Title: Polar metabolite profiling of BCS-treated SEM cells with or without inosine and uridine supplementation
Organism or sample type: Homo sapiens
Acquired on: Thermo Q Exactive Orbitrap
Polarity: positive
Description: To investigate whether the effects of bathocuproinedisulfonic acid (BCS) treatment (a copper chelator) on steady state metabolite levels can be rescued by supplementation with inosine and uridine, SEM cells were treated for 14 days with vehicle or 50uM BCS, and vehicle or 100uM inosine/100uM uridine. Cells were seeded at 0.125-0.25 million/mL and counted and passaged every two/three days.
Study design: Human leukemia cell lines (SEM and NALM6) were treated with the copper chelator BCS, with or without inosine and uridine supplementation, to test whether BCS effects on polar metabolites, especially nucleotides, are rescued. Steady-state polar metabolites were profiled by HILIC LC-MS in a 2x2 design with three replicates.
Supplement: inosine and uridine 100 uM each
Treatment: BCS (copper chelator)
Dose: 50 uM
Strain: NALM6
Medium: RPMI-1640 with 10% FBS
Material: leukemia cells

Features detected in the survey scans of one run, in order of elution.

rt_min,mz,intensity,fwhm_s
1.43,283.190,6.8e4,59
1.43,744.588,6.6e4,14
1.43,437.373,6.1e4,49
1.43,158.081,5.5e4,12
1.45,169.086,9.0e4,95
1.45,88.112,7.7e4,71
1.45,253.216,6.3e4,86
1.45,651.471,6.1e4,37
1.45,354.248,5.9e4,66
1.45,197.117,5.5e4,26
1.47,237.169,9.0e4,92
1.47,130.086,6.5e4,57
1.47,520.333,6.2e4,14
1.47,167.081,6.0e4,38
1.49,172.116,6.1e4,18
1.49,392.313,5.8e4,17
1.49,123.040,5.5e4,26
1.49,174.112,5.4e4,8
1.49,440.943,5.1e4,14
1.49,535.176,5.0e4,7
1.51,81.045,1.1e5,91
1.51,193.144,8.7e4,85
1.51,285.206,5.7e4,44
1.51,483.409,5.6e4,16
1.53,388.253,1.1e5,57
1.53,432.280,9.5e4,57
1.53,476.306,6.7e4,51
1.55,280.100,1.1e5,80
1.55,796.539,6.2e4,13
1.55,194.162,5.8e4,48
1.55,228.123,5.6e4,11
1.57,300.201,1.4e5,61
1.57,344.227,1.1e5,78
1.57,556.441,6.7e4,42
1.59,533.388,8.1e4,86
1.59,170.081,6.4e4,41
1.59,658.508,5.5e4,45
1.59,312.253,5.2e4,20
1.61,71.939,8.0e5,14
1.61,156.102,1.1e5,72
